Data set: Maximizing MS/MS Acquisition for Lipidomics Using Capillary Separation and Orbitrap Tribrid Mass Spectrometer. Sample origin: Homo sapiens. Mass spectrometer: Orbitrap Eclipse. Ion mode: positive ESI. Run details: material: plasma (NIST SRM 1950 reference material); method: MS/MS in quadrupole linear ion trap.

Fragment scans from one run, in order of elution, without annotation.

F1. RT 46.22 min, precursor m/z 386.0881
# high, > 25 %
224.9931,225.9950,357.7360
# mid, 5–25 %
72.9591,74.0220,90.9970,99.0561,149.0440,166.9890,218.9860,221.0750,222.2450,226.9860,239.1290,240.0840,244.9710,262.9021,296.0530,300.1010
# low, ≤ 5 %
71.0971,92.0221,111.0501,121.0451,144.9010,150.0351,162.9550,167.9331,221.8460,228.0660,284.0070,295.1330,298.9901,327.2670,339.9531,355.7650,356.8570

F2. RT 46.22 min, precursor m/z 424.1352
# high, > 25 %
98.9860
# mid, 5–25 %
56.9580,133.0040,352.0510,354.0170
# low, ≤ 5 %
73.1050,102.1141,135.0950,142.9341,157.0250,158.9551,254.9960,318.2600,332.9320,355.6750

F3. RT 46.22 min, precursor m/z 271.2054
# high, > 25 %
56.9961,88.0080,130.0140,142.0230
# mid, 5–25 %
69.0760,70.9900,79.0391,81.0090,83.0820,85.0611,88.9931,92.9211,95.0440,99.0150,100.0341,100.9641,108.8931,121.0510,123.1070,135.0541,146.9571,149.0141,159.0930,161.0830,169.1460,172.9921,175.0270,188.9191,197.1750,210.9940,213.2491,215.1450,228.8920,229.2410,243.0131,253.2191

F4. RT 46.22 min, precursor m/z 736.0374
# high, > 25 %
102.1330,544.9661,552.0580
# mid, 5–25 %
88.0700,149.0801,384.7530,398.9190,424.9090,425.4840,425.8700,426.1860,428.9420,443.9561,468.6571,469.0440,469.5380,470.7370,482.9250,484.6691,497.0651,509.7771,510.1700,512.8380,514.9040,523.6860,536.7411,538.6310,539.0400,540.8460,552.9740,581.0410,593.6820,618.4891,657.7830
# low, ≤ 5 %
357.8710,465.6890

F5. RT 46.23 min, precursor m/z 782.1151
# high, > 25 %
184.0040
# mid, 5–25 %
86.1000,88.0560,552.9700,584.9791
# low, ≤ 5 %
146.9560,426.7661,468.8950,510.7870,525.9800,599.3390

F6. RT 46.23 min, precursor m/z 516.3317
# high, > 25 %
102.0591
# mid, 5–25 %
85.0511,88.1050,119.0000,327.2780,355.2590,415.0591
# low, ≤ 5 %
135.1030,355.7280,442.9600

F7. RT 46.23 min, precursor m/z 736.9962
# high, > 25 %
74.1050,88.0271,102.1160,356.9320,384.8381,413.8860,426.6630,468.8540,483.0240,484.0240,510.8651,511.2790,525.9840,552.9070,553.2690,584.8930,619.7451,620.2970,658.8530
# mid, 5–25 %
184.1661,356.4310,371.6601,385.2770,424.8721,428.8661,444.8140,469.9450,496.1110,514.9431,539.8411,593.0620,594.8530,616.8510,677.3690,695.0580,719.0820

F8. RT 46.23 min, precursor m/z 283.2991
# high, > 25 %
88.0581,142.0661
# mid, 5–25 %
54.9061
# low, ≤ 5 %
57.0051

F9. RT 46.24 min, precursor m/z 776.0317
# high, > 25 %
102.1120,357.8741,358.8310,402.9231,428.7590,429.0680,429.9011,440.7071,442.8170,444.7230,470.8790,486.9100,512.7681,513.1690,513.9520,516.8140,517.6640,517.9790,518.9131,539.8281,545.7350,546.0660,556.0571,566.9480,581.8980,609.1100,718.7550,719.0940
# mid, 5–25 %
387.8340,472.0770,527.0190,527.8750,545.0140,553.0280,567.6191,594.0190

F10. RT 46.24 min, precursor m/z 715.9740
# high, > 25 %
384.7030,385.7151,400.8051,427.7640,442.7760,469.7910,484.7690,511.8940,515.8151,579.8821,606.9480
# mid, 5–25 %
356.8900,357.9420,383.6880,400.0251,401.6870,427.0220,441.8101,467.7590,468.8390,483.9131,494.8860,497.9320,510.7810,515.0081,516.8121,522.8260,523.8880,536.9700,537.8760,543.7770,544.0920,552.0770,565.0740,565.7991,593.0170

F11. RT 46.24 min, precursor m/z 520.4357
# high, > 25 %
104.0891,184.0060
# mid, 5–25 %
88.0130,89.1071,158.9930,264.2220,298.8111,300.0490,383.2490,443.3511,502.2701,502.6550
# low, ≤ 5 %
69.0190,85.0291,95.0490,101.0501,119.0640,160.1250,161.0230,162.1601,171.1430,223.0570,239.0640,240.0271,241.0850,242.2410,255.1920,281.8900,286.2991,336.9760,344.8670,351.4101,356.7101,407.4231,475.1370,505.0851

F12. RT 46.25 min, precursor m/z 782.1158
# high, > 25 %
86.0970,146.8611,184.0440,467.9850,509.7840,510.1640,551.0560,551.9200,583.8820,597.5281,598.3980,598.7921,722.4760,722.7990
# mid, 5–25 %
89.1270,122.9980,184.9621,189.9631,240.7651,355.9911,417.3410,465.1740,466.2210,482.7990,508.9790,513.8870,514.6610,515.3550,524.8410,525.2881,546.7120,552.3050,556.9750,635.1610,651.2760,721.3090

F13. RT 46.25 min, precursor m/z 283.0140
# high, > 25 %
88.0861,142.0930
# mid, 5–25 %
54.9540

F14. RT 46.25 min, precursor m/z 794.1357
# high, > 25 %
102.0400,183.9980
# mid, 5–25 %
86.0461,550.9170,578.5680
# low, ≤ 5 %
103.0970,146.8231,293.2290,383.7570,397.7811,410.0310,425.8450,431.1870,439.0261,439.7430,444.0090,469.6720,482.1460,508.5520,517.6230,526.0900,528.2100,535.9770,541.4941,556.1480,557.8890,567.4180,569.9190,571.4141,582.8440,587.1620,589.0450,600.2670,620.8680,666.3220,738.0420

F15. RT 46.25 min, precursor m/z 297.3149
# high, > 25 %
54.8991,56.9450,81.0480,225.0580,227.0460
# mid, 5–25 %
68.9980,71.0311,74.0991,87.0110,91.0001,92.9930,95.0250,96.9711,98.9680,121.1570,133.0480,149.1361,180.9960,195.0361,199.1861,226.1390,228.9661,255.2440,279.2730,281.0181,283.0331
# low, ≤ 5 %
66.9380,74.9110,91.9241,123.0460,125.0471,139.0280,152.9150,209.1900,236.9980,241.1410

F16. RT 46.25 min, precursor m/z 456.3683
# high, > 25 %
102.1411
# mid, 5–25 %
57.0471,74.0040,85.0080,88.0120,123.0340,356.9360,456.3690
# low, ≤ 5 %
58.9931,59.9921,71.0391,100.0380,101.1070,107.0100,109.0200,118.0090,156.1430,164.0420,167.1950,231.1201,271.0341,275.2621,277.2380,289.8360,295.8380,333.3860,351.6780,356.4040,358.7070,438.2470

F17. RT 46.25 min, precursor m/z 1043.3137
# high, > 25 %
356.6711,426.6710,427.0490,468.8370,510.8811,552.9521
# mid, 5–25 %
104.0060,122.8760,286.0690,302.7691,357.1000,384.9790,397.7680,401.0021,425.7080,441.6690,467.7540,480.7810,489.9330,509.9250,514.8921,520.8271,526.0820,537.7760,551.3400,551.9241,569.3950,584.8160,585.1561,591.0770,593.7720,638.5400,698.8051,699.1430,861.9280,870.9641

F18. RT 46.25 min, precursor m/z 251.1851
# high, > 25 %
57.0260,58.9210,59.8950,101.0720,140.1571,150.0860,164.1640,196.1100,234.0670,235.2061
# mid, 5–25 %
76.9471,80.8830,82.9550,94.0951,95.0321,95.9851,99.0020,101.9410,104.1200,111.0470,119.0580,120.9461,123.0830,149.1980,151.8050,154.1270,168.1330,175.0521,192.0700,198.1480,206.8820,211.9440,220.0150,224.0260,226.2800,237.1900

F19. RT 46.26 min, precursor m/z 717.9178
# high, > 25 %
184.0560,385.8840,386.8900,387.8540,400.8971,401.6970,416.7161,426.9460,429.7760,442.9320,443.6671,444.7810,454.8540,471.8051,481.8401,484.8220,496.8191,499.7460,510.8531,513.8801,516.7580,517.9460,524.9460,525.8571,538.8041,539.9001,545.8370,552.8721,553.9971,566.8491,567.2050,582.0220,594.9090,620.0511,634.9930,658.8530

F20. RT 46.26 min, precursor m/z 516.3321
# high, > 25 %
102.1340,221.0741,225.1060,238.9920
# mid, 5–25 %
84.0221,88.0861,91.0130,119.0161,157.9790,245.2151,294.9200,295.2500,299.1140,304.1471,354.9990,444.2600
# low, ≤ 5 %
120.8630,133.1630,135.0630,156.2050,176.1521,227.2370,255.1470,278.9080,280.9520,312.6600,328.0620,353.1511,359.0581,378.9601,402.2030,445.6550,470.9980,499.1400,500.0300,500.3600

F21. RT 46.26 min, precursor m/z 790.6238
# high, > 25 %
184.0611
# mid, 5–25 %
142.1041,185.0560,185.9741,731.6110
# low, ≤ 5 %
86.0720,125.0060,187.0381,269.2431,283.1190,376.2570,548.7330,585.4460,607.5320,649.8301,673.7430

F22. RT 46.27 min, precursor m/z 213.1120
# high, > 25 %
54.9570,57.0180,68.9871,82.9830,99.0061,109.0111,111.0781,141.1750,157.0820
# mid, 5–25 %
67.0120,71.0220,72.9171,78.9891,81.0411,84.9450,88.0891,93.0170,95.1210,97.0620,115.0790,120.9530,126.0490,127.1710,135.1470,139.0280,143.1430,149.1551,153.0810,155.0471,167.1040,169.0590,170.9840,185.0091,195.0920
# low, ≤ 5 %
89.1240,145.1240

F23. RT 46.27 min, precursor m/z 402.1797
# high, > 25 %
99.0370,100.0260,225.1000,226.0421,239.0700,240.0830,296.1050,300.1310
# mid, 5–25 %
72.9731,90.9880,128.9320,149.0401,150.0690,157.0551,167.0240,167.9861,171.0910,185.0300,221.0690,222.0740,226.9531,227.9571,282.0551,298.9680,299.7070,314.2300
# low, ≤ 5 %
73.9851,139.0270,222.9471,284.8391,294.7150,295.0520,299.3110,313.7700,317.8250,343.3481

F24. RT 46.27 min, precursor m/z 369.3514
# high, > 25 %
73.0301,91.1241,101.0031,111.0670,129.0880,147.0580,285.0150,357.7631
# mid, 5–25 %
56.9730,71.0761,149.0570,150.9940,167.0190,268.9700,299.1300,300.9840,355.0900
# low, ≤ 5 %
54.9070,83.0421,95.0990,148.0570,150.0200,162.0650,168.0250,169.0660,283.0320

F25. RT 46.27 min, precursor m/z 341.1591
# high, > 25 %
56.9170,71.0180,73.0850,74.0721,99.0640,100.0330,326.1090
# mid, 5–25 %
54.9640,56.0601,71.9870,80.9900,83.0590,85.0650,92.0620,95.0500,100.9261,102.0760,125.1030,134.9150,146.0750,152.0060,154.1231,167.1621,200.1751,203.1920,213.0070,217.0280,226.1781,237.0450,268.0870,270.1920,282.0491,286.1660,300.2840,325.3390,325.7870

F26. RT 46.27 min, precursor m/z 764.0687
# high, > 25 %
88.1240,102.1141
# mid, 5–25 %
103.0560,183.8180,194.9590,469.8500,471.9951,507.3061,511.6170,526.8560,538.8251,620.9450
# low, ≤ 5 %
184.1220,384.9420,401.2230,427.0670,429.9750,442.2100,443.0120,454.7270,513.1290,542.9410,551.1910,578.8390,579.9840,581.1010,611.7560,621.4760,622.8151,623.4940,626.5790,634.4570,644.4580,686.1370,710.2780,722.0520

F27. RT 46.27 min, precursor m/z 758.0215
# high, > 25 %
184.0531,298.9800
# mid, 5–25 %
149.0250,221.1490,239.1061,354.9341,355.3311,356.8770,359.0960,415.0340,426.6600,429.0740,503.0700,510.9450,553.0161
# low, ≤ 5 %
73.0181,90.9400,124.8650,167.1121,225.0850,281.0800,284.8761,340.8750,345.0270,345.3860,383.7750,400.6810,427.0300,468.7890,510.0311,510.6160,525.9790,584.9250

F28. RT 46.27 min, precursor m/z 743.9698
# high, > 25 %
88.0160,183.8870,184.1940,414.7041,472.7740,513.8691,514.7930,541.8721,623.8441
# mid, 5–25 %
86.0080,287.3350,298.1430,309.2600,402.8501,415.7531,422.9761,438.9140,453.6560,457.2740,457.9290,471.4160,498.8910,499.5921,515.2250,528.9200,540.5250,542.2060,542.5260,557.0770,562.2650,568.8510,577.9360,582.0790,624.5520,682.6740,722.8720

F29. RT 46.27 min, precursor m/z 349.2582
# high, > 25 %
56.8970,102.0900,147.1030,149.0070,228.9541
# mid, 5–25 %
58.9050,70.9430,85.0461,89.1261,94.9971,109.0421,116.8930,120.8850,123.1050,139.0901,156.9970,168.9931,194.9070,209.2630,212.9611,243.0360,247.1000,269.0830,288.9691,291.2860,303.1950,306.9190,307.3410,314.1910,331.1390,332.1060
# low, ≤ 5 %
54.9820,69.0570,74.0060,83.0470,154.8401

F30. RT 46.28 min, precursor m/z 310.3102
# high, > 25 %
58.9510,101.0120
# mid, 5–25 %
56.9100,59.8950,69.0640,70.9450,88.0200,97.0110,107.0480,109.0441,111.0900,114.1110,114.8760,121.0090,123.0400,123.8601,125.1061,135.0040,142.0801,149.0471,163.1770,178.0910,181.0930,192.8290,202.9560,209.2390,219.2490,232.7610,233.1340,236.2311,265.1090,268.0300,275.3410,292.1310,293.2480
# low, ≤ 5 %
176.2090
